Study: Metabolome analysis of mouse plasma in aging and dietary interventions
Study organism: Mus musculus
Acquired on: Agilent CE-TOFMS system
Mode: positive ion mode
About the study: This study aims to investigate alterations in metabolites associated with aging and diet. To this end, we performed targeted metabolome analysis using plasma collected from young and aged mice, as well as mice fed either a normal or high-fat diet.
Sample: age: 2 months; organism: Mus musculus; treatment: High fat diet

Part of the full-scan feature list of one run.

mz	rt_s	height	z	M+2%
129.032	768	1.0e4	-	-
93.054	768	3.7e3	-	-
66.959	768	3.1e3	-	-
66.672	770	4.3e3	-	-
182.038	770	2.8e3	-	-
55.037	770	1.0e4	-	-
68.023	770	3.9e3	-	-
311.254	772	4.5e3	-	-
107.069	772	3.8e3	-	-
97.172	772	3.5e3	-	-
219.060	772	3.5e3	-	-
160.133	773	9.5e3	-	-
66.521	773	5.1e3	-	-
65.845	774	1.2e4	-	-
165.014	774	2.5e3	-	-
129.033	775	1.0e4	-	-
311.260	776	3.8e3	-	-
93.050	777	4.0e3	-	-
107.072	777	3.9e3	-	-
66.907	779	3.3e3	-	-
487.365	780	2.9e3	-	-
147.112	781	2.5e3	-	-
125.043	781	2.3e3	-	-
66.160	782	1.3e4	-	-
116.986	782	4.6e3	-	-
162.995	782	3.4e3	-	-
182.033	782	3.2e3	-	-
117.009	782	3.0e3	-	-
201.111	782	2.5e3	-	-
66.277	782	7.2e3	-	-
162.990	782	4.2e3	-	-
68.021	782	3.9e3	-	-
311.260	784	4.0e3	-	-
101.011	784	2.7e3	-	-
65.921	784	9.5e3	-	-
267.228	784	2.3e3	-	-
66.029	786	8.7e3	-	-
385.290	786	2.4e3	-	-
129.033	786	1.1e4	-	-
138.582	788	7.7e3	-	-
87.081	788	2.7e3	-	-
66.888	788	3.4e3	-	-
311.260	790	4.5e3	-	-
66.672	790	4.3e3	-	-
66.181	790	1.3e4	-	-
66.465	790	5.6e3	-	-
182.032	790	2.8e3	-	-
68.023	791	3.7e3	-	-
487.358	791	2.8e3	-	-
65.818	792	1.1e4	-	-
65.874	792	1.0e4	-	-
66.342	792	6.2e3	-	-
267.234	792	2.4e3	-	-
55.037	794	1.1e4	-	-
64.020	794	2.9e3	-	-
183.215	794	2.3e3	-	-
67.455	794	2.3e3	-	-
66.615	794	4.6e3	-	-
162.990	794	3.5e3	-	-
165.007	795	2.8e3	-	-
65.775	796	1.3e4	-	-
66.568	796	5.0e3	-	-
487.366	796	3.2e3	-	-
83.149	796	2.7e3	-	-
385.290	796	2.5e3	-	-
67.507	796	2.3e3	-	-
68.019	797	3.8e3	-	-
297.238	798	2.6e3	-	-
65.939	799	9.5e3	-	-
97.211	800	2.4e3	-	-
162.995	801	3.4e3	-	-
385.297	801	2.5e3	1	-
101.012	802	2.6e3	-	-
68.018	803	3.8e3	-	-
182.038	803	3.0e3	-	-
311.260	804	4.4e3	-	-
66.160	804	1.3e4	-	-
66.385	804	5.9e3	-	-
64.975	804	2.6e3	-	-
144.140	805	8.1e3	-	-
66.733	806	4.0e3	-	-
101.009	806	2.5e3	-	-
151.094	806	5.1e3	-	-
116.996	806	5.0e3	-	-
297.244	806	2.3e3	-	-
66.841	807	3.4e3	-	-
67.214	808	3.0e3	-	-
68.023	808	3.9e3	-	-
165.007	809	2.5e3	-	-
130.157	810	6.3e3	-	-
355.280	810	5.9e3	-	-
107.072	811	3.8e3	-	-
67.025	811	3.2e3	-	-
129.033	812	1.1e4	-	-
66.700	812	4.1e3	-	-
133.075	815	1.1e4	1	-
101.012	816	2.5e3	-	-
413.323	817	3.6e3	-	-
182.032	817	3.1e3	-	-
201.111	817	2.3e3	-	-
355.280	818	6.0e3	-	-
97.172	819	5.3e3	-	-
385.290	819	2.4e3	-	-
65.986	820	9.0e3	-	-
64.018	820	2.7e3	-	-
66.160	821	1.3e4	-	-
93.052	821	4.6e3	-	-
297.245	821	2.4e3	-	-
117.092	822	9.1e3	-	-
107.072	822	3.5e3	-	-
295.153	822	3.3e3	-	-
68.076	822	2.5e3	-	-
65.714	824	1.5e4	-	-
311.260	824	4.2e3	-	-
297.238	824	2.5e3	1	-
165.014	824	2.5e3	-	-
65.939	824	9.4e3	-	-
164.984	825	2.4e3	-	-
97.172	826	3.5e3	-	-
66.832	826	3.5e3	-	-
316.286	826	3.2e3	-	-
487.358	826	2.8e3	-	-
184.170	827	1.5e4	-	-
66.230	828	7.7e3	-	-
224.151	830	1.4e4	-	-
112.039	830	4.5e3	-	-
67.238	830	2.7e3	-	-
66.813	832	3.6e3	-	-
93.054	834	4.3e3	-	-
162.995	834	3.6e3	-	-
355.287	835	5.3e3	-	-
116.996	835	4.8e3	-	-
251.073	836	2.7e3	-	-
66.371	836	6.0e3	-	-
107.069	836	4.0e3	-	-
66.992	838	3.2e3	-	-
65.996	840	8.7e3	-	-
67.332	840	2.5e3	-	-
93.053	842	4.0e3	-	-
101.009	842	2.5e3	-	-
182.038	842	2.7e3	-	-
68.072	842	2.6e3	-	-
55.037	844	1.1e4	-	-
87.084	844	2.4e3	-	-
65.902	845	1.0e4	-	-
182.032	846	2.8e3	-	-
243.187	846	3.3e3	-	-
66.024	847	8.6e3	-	-
93.050	847	4.2e3	-	-
67.025	847	3.1e3	-	-
97.172	848	7.6e3	-	-
97.211	848	4.7e3	-	-
68.019	848	4.1e3	-	-
66.997	848	3.2e3	-	-
297.238	848	2.7e3	-	-
67.323	848	2.6e3	-	-
311.254	848	4.5e3	-	-
129.033	849	1.1e4	-	-
66.563	850	4.6e3	-	-
66.159	850	1.3e4	-	-
66.884	850	3.4e3	-	-
65.874	851	1.0e4	-	-
203.078	851	2.6e3	-	-
65.850	852	1.1e4	-	-
184.169	852	3.6e3	-	-
66.206	854	8.5e3	-	-
66.314	854	6.7e3	-	-
116.996	854	5.0e3	-	-
125.039	854	2.7e3	-	-
162.990	856	4.0e3	-	-
68.023	856	3.6e3	-	-
203.085	857	3.7e3	-	-
487.358	857	3.1e3	-	-
67.247	858	2.7e3	-	-
165.014	858	2.6e3	-	-
67.285	859	2.7e3	-	-
64.016	860	2.5e3	-	-
64.944	860	2.3e3	-	-
129.032	861	1.1e4	-	-
182.032	862	3.2e3	-	-
101.009	863	2.7e3	-	-
107.072	864	3.5e3	-	-
67.280	865	2.6e3	-	-
65.818	866	1.1e4	-	-
129.029	866	1.0e4	-	-
487.358	867	2.7e3	-	-
183.215	867	2.3e3	-	-
66.314	868	7.0e3	-	-
385.297	868	2.5e3	-	-
87.080	868	2.5e3	-	-
116.996	868	5.0e3	-	-
66.799	868	3.6e3	-	-
68.020	869	3.9e3	-	-
65.878	870	1.0e4	-	-
51.106	870	2.4e3	-	-
65.949	870	9.4e3	-	-
66.160	871	1.3e4	-	-
68.071	871	2.6e3	-	-
66.724	872	4.0e3	-	-
66.497	872	5.2e3	-	-
